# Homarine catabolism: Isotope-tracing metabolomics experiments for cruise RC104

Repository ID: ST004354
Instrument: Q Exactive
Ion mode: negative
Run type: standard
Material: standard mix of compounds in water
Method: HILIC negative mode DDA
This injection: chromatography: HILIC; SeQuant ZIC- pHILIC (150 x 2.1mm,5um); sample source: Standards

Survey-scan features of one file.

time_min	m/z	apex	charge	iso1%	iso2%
23.95	242.0681	2.5e4	-	-	-
23.96	204.0773	3.5e4	-	-	-
23.96	185.0560	3.1e4	-	-	-
23.96	112.0585	2.6e4	-	-	-
23.98	76.9688	4.3e4	-	-	-
23.98	262.9075	3.5e4	-	-	-
23.98	180.0601	3.4e4	-	-	-
24.00	203.0932	4.8e4	-	-	-
24.00	181.0611	4.7e4	-	-	-
24.00	149.0823	4.1e4	-	-	-
24.00	183.0669	3.0e4	-	-	-
24.00	114.9851	2.4e4	-	-	-
24.01	90.0183	6.7e4	-	-	-
24.01	110.0365	4.7e4	-	-	-
24.01	229.0728	4.5e4	-	-	-
24.01	220.0723	3.8e4	-	-	-
24.01	131.0240	3.8e4	-	-	-
24.01	251.0785	3.2e4	-	-	-
24.01	186.0666	2.8e4	-	-	-
24.01	152.0343	2.7e4	-	-	-
24.01	185.0827	2.5e4	-	-	-
24.01	138.0550	2.2e4	-	-	-
24.03	158.0463	5.8e4	-	-	-
24.03	228.9316	5.0e4	-	-	-
24.03	169.0511	4.6e4	-	-	-
24.03	150.0492	4.0e4	-	-	-
24.03	134.0430	4.0e4	-	-	-
24.03	107.0602	3.7e4	-	-	-
24.03	188.9387	3.6e4	-	-	-
24.03	240.0888	3.0e4	-	-	-
24.03	249.0629	2.9e4	-	-	-
24.05	153.0772	4.5e4	-	-	-
24.05	64.0179	4.1e4	-	-	-
24.05	179.0648	3.9e4	-	-	-
24.05	134.0459	3.7e4	-	-	-
24.05	95.0319	3.7e4	-	-	-
24.05	222.0517	3.5e4	-	-	-
24.05	192.0602	3.4e4	-	-	-
24.05	155.0354	3.4e4	-	-	-
24.05	107.9953	2.9e4	-	-	-
24.05	136.9982	2.8e4	-	-	-
24.05	177.0298	2.6e4	-	-	-
24.05	61.0091	2.4e4	-	-	-
24.07	173.0560	4.7e4	-	-	-
24.07	226.0730	4.4e4	-	-	-
24.07	124.0586	3.8e4	-	-	-
24.07	120.0317	3.8e4	-	-	-
24.07	142.9621	3.7e4	-	-	-
24.07	228.0696	3.5e4	-	-	-
24.08	222.0628	5.2e4	-	-	-
24.08	144.0404	3.8e4	-	-	-
24.08	123.0665	3.7e4	-	-	-
24.08	105.0181	3.4e4	-	-	-
24.10	121.0144	4.7e4	-	-	-
24.10	146.0460	4.0e4	-	-	-
24.10	208.0836	3.7e4	-	-	-
24.10	192.0884	3.4e4	-	-	-
24.10	89.0344	3.2e4	-	-	-
24.10	241.0841	3.0e4	-	-	-
24.10	94.0367	2.5e4	-	-	-
24.12	205.0363	4.0e4	-	-	-
24.12	133.0145	3.8e4	-	-	-
24.12	119.0477	3.7e4	-	-	-
24.14	151.0377	4.2e4	-	-	-
24.15	89.9796	5.4e4	-	-	-
24.15	246.0631	2.3e4	-	-	-
24.17	121.0589	3.5e4	-	-	-
24.17	82.0479	3.5e4	-	-	-
24.17	132.0386	2.8e4	-	-	-
24.17	200.9567	2.4e4	-	-	-
24.19	242.0681	4.3e4	-	-	-
24.19	256.9110	3.8e4	-	-	-
24.19	204.0409	3.3e4	-	-	-
24.19	224.0673	3.0e4	-	-	-
24.19	140.0091	2.6e4	-	-	-
24.21	182.0274	2.9e4	-	-	-
24.21	271.0949	2.7e4	-	-	-
24.21	136.0222	2.6e4	-	-	-
24.21	118.0286	2.6e4	-	-	-
24.23	93.0194	5.9e4	-	-	-
24.23	234.0630	3.8e4	-	-	-
24.23	161.0541	3.6e4	-	-	-
24.23	132.0305	3.4e4	-	-	-
24.23	202.0617	3.1e4	-	-	-
24.25	201.0413	4.6e4	-	-	-
24.25	245.0790	3.5e4	-	-	-
24.25	283.0683	2.6e4	-	-	-
24.27	106.0035	3.5e4	-	-	-
24.27	112.0585	3.4e4	-	-	-
24.27	68.9970	2.3e4	-	-	-
24.29	158.0462	4.6e4	-	-	-
24.29	131.0240	3.6e4	-	-	-
24.29	100.0140	3.3e4	-	-	-
24.29	146.0461	3.1e4	-	-	-
24.31	176.0651	5.2e4	-	-	-
24.31	258.0996	4.6e4	-	-	-
24.31	152.0092	3.7e4	-	-	-
24.31	126.0549	3.7e4	-	-	-
24.32	163.0697	4.2e4	-	-	-
24.32	145.0146	4.1e4	-	-	-
24.32	144.9908	4.0e4	-	-	-
24.32	162.0413	3.9e4	-	-	-
24.32	162.0494	3.7e4	-	-	-
24.32	76.9688	2.7e4	-	-	-
24.34	151.0333	4.3e4	-	-	-
24.34	208.0835	4.0e4	-	-	-
24.34	61.0040	2.4e4	-	-	-
24.36	123.0317	3.6e4	-	-	-
24.36	67.0119	3.4e4	-	-	-
24.36	61.0030	2.7e4	-	-	-
24.38	109.9984	4.6e4	-	-	-
24.38	141.0408	3.4e4	-	-	-
24.38	220.0723	3.2e4	-	-	-
24.39	155.0565	4.7e4	-	-	-
24.39	146.0460	4.4e4	-	-	-
24.39	158.0561	3.7e4	-	-	-
24.39	119.0433	3.5e4	-	-	-
24.39	118.0498	3.4e4	-	-	-
24.39	61.0255	3.2e4	-	-	-
24.39	169.0511	3.2e4	-	-	-
24.39	142.0329	3.2e4	-	-	-
24.41	158.0462	3.6e4	-	-	-
24.41	226.0831	2.7e4	-	-	-
24.41	134.9808	2.5e4	-	-	-
24.43	140.0091	4.0e4	-	-	-
24.43	247.0835	3.6e4	-	-	-
24.43	133.9840	3.6e4	-	-	-
24.43	119.0477	3.6e4	-	-	-
24.43	68.0241	2.9e4	-	-	-
24.45	262.0946	4.0e4	-	-	-
24.45	111.0076	3.7e4	-	-	-
24.45	146.0238	2.9e4	-	-	-
24.45	278.0894	2.8e4	-	-	-
24.45	212.0180	2.7e4	-	-	-
24.45	82.0479	2.7e4	-	-	-
24.47	136.9982	3.5e4	-	-	-
24.47	222.0517	3.5e4	-	-	-
24.47	280.9054	3.2e4	-	-	-
24.47	68.9965	2.8e4	-	-	-
24.47	179.0648	2.5e4	-	-	-
24.49	107.0602	4.0e4	-	-	-
24.49	89.9796	3.6e4	-	-	-
24.49	202.0617	3.4e4	-	-	-
24.49	290.0895	3.2e4	-	-	-
24.49	153.0773	3.1e4	-	-	-
24.49	111.0269	2.9e4	-	-	-
24.51	214.0727	3.7e4	-	-	-
24.51	158.0561	3.6e4	-	-	-
24.51	147.0383	3.3e4	-	-	-
24.51	134.9601	3.2e4	-	-	-
24.51	76.0109	2.7e4	-	-	-
24.51	211.2805	2.6e4	-	-	-
24.53	115.0218	4.6e4	-	-	-
24.53	146.0462	4.2e4	-	-	-
24.53	155.0353	3.6e4	-	-	-
24.53	201.0413	3.3e4	-	-	-
24.53	106.0286	3.2e4	-	-	-
24.53	186.0414	3.0e4	-	-	-
24.53	177.0298	2.6e4	-	-	-
24.54	107.0368	5.8e4	-	-	-
24.54	151.0333	4.3e4	-	-	-
24.54	239.0783	4.0e4	-	-	-
24.54	70.0286	3.8e4	-	-	-
24.54	211.0468	3.1e4	-	-	-
24.54	212.8732	3.0e4	-	-	-
24.54	98.0109	3.0e4	-	-	-
24.56	223.0468	3.4e4	-	-	-
24.56	143.0704	3.4e4	-	-	-
24.56	267.0736	3.2e4	-	-	-
24.57	88.9868	5.9e4	-	-	-
24.57	129.0910	4.1e4	-	-	-
24.57	121.0226	3.4e4	-	-	-
24.57	126.0549	3.4e4	-	-	-
24.59	106.0035	3.5e4	-	-	-
24.59	198.0780	2.9e4	-	-	-
24.61	204.0772	4.3e4	-	-	-
24.61	192.0520	3.6e4	-	-	-
24.61	100.0140	3.3e4	-	-	-
24.61	249.0628	3.3e4	-	-	-
24.63	262.9075	5.0e4	-	-	-
24.63	144.9908	4.5e4	-	-	-
24.63	197.0562	4.2e4	-	-	-
24.63	204.0409	3.8e4	-	-	-
24.63	111.0269	3.7e4	-	-	-
24.63	195.0405	3.5e4	-	-	-
24.63	134.9809	3.3e4	-	-	-
24.63	94.0367	2.8e4	-	-	-
24.63	208.0360	2.4e4	-	-	-
24.63	305.1005	2.2e4	-	-	-
24.65	147.0384	3.4e4	-	-	-
24.67	127.9978	4.9e4	-	-	-
24.67	151.0696	4.6e4	-	-	-
24.67	231.0884	4.1e4	-	-	-
24.67	222.0629	3.3e4	-	-	-
24.71	163.0140	2.7e4	-	-	-
24.74	145.0147	3.5e4	-	-	-
24.74	152.0092	3.3e4	-	-	-
24.74	394.8509	2.8e4	-	-	-
24.76	267.0736	4.0e4	-	-	-
24.77	71.0238	4.4e4	-	-	-
24.77	137.0710	4.1e4	-	-	-
24.77	278.0895	2.7e4	-	-	-
24.77	148.1122	2.5e4	-	-	-
24.77	210.0878	2.4e4	-	-	-
24.79	229.0728	4.2e4	-	-	-
24.79	135.0427	3.8e4	-	-	-
24.79	229.0840	3.4e4	-	-	-
24.79	312.9017	3.4e4	-	-	-
24.79	134.0430	2.9e4	-	-	-
24.81	186.0415	3.7e4	-	-	-
24.81	137.0475	2.9e4	-	-	-
24.82	162.0413	4.4e4	-	-	-
24.82	112.0585	3.4e4	-	-	-
24.84	179.0648	3.5e4	-	-	-
24.88	161.0541	2.5e4	-	-	-
24.90	61.0255	3.0e4	-	-	-
24.92	182.0274	3.1e4	-	-	-
